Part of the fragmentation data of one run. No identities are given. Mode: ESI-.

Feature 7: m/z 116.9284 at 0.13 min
Tall (33-100%): 100.9260	116.9279

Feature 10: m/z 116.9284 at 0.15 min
Tall (33-100%): 116.9285

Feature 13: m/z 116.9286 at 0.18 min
Tall (33-100%): 116.9293

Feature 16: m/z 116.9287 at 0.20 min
Tall (33-100%): 116.9284 | Medium (8-33%): 100.9257

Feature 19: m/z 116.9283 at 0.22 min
Tall (33-100%): 100.9260	116.9282

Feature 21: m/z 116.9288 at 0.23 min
Tall (33-100%): 116.9271

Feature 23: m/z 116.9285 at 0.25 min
Tall (33-100%): 116.9286

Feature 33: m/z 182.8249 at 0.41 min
Tall (33-100%): 100.9263

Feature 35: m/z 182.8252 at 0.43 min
Tall (33-100%): 181.8431	182.8200

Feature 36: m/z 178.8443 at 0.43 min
Tall (33-100%): 178.8445 | Medium (8-33%): 100.9243

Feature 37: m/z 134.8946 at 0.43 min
Tall (33-100%): 100.9256	134.8943

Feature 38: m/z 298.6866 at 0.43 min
Tall (33-100%): 298.6857

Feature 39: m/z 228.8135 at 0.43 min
Tall (33-100%): 126.9044

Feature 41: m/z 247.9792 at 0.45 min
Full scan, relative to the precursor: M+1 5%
Tall (33-100%): 126.9044

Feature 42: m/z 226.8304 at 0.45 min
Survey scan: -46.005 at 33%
Tall (33-100%): 126.9051	226.8286 | Medium (8-33%): 100.9257

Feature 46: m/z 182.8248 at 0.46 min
Tall (33-100%): 182.8246

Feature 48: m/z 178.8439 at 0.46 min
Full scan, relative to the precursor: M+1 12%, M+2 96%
Tall (33-100%): 138.8733

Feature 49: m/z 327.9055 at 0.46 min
Tall (33-100%): 126.9054 | Medium (8-33%): 136.8759	138.8755	165.8964	228.8146

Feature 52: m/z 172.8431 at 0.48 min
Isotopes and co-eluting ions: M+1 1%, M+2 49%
Tall (33-100%): 128.8928

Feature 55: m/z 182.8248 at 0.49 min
Tall (33-100%): 182.8257

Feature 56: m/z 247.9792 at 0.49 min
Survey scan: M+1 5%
Tall (33-100%): 126.9050 | Medium (8-33%): 120.9099	188.9371

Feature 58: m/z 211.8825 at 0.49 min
Tall (33-100%): 126.9052 | Medium (8-33%): 166.8979

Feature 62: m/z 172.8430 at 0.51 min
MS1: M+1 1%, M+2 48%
Tall (33-100%): 128.8931	154.9464	172.8401

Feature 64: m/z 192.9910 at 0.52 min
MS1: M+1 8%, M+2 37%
Tall (33-100%): 192.9899

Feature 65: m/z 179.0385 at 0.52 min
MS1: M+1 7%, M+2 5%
Tall (33-100%): 138.8771	179.0388

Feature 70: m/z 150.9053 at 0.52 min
Tall (33-100%): 150.9055

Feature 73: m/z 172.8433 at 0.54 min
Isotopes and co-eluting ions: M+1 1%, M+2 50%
Tall (33-100%): 128.8930	136.9337

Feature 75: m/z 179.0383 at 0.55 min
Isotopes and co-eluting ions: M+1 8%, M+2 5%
Tall (33-100%): 138.9131

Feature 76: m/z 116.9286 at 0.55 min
Tall (33-100%): 100.9264	116.9269

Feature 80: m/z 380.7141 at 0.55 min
Tall (33-100%): 126.9052 | Medium (8-33%): 380.7117

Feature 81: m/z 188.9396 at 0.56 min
Tall (33-100%): 126.9049

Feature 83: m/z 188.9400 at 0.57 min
Tall (33-100%): 126.9050

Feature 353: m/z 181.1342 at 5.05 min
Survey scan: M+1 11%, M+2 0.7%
Tall (33-100%): 100.9727

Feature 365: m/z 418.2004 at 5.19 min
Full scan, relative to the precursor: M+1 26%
Tall (33-100%): 120.0564	190.0984	191.1009	201.1170	299.0307	418.1972

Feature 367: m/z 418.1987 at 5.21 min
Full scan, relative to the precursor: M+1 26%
Tall (33-100%): 163.0845	190.0979	418.1935

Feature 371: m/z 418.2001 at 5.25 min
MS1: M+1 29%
Tall (33-100%): 163.0811	365.9162	418.1965

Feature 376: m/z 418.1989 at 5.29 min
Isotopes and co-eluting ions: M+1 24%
Tall (33-100%): 190.0980	418.1982

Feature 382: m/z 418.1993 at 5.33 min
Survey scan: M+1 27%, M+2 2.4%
Tall (33-100%): 163.0876	201.1141	418.2050 | Medium (8-33%): 199.1098	228.9291	252.0905	294.9055

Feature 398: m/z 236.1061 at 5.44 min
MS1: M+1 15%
Tall (33-100%): 218.0969

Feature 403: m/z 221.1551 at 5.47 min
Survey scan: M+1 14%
Tall (33-100%): 220.1455	221.1549

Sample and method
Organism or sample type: Asparagopsis taxiformis
MS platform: Bruker timsTOF
Study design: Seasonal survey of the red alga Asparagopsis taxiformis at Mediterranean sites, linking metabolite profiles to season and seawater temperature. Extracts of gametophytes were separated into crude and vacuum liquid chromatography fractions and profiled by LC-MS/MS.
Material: gametophyte thalli
Time: Winter
Sampling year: 2021
Run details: temp: 20
Title: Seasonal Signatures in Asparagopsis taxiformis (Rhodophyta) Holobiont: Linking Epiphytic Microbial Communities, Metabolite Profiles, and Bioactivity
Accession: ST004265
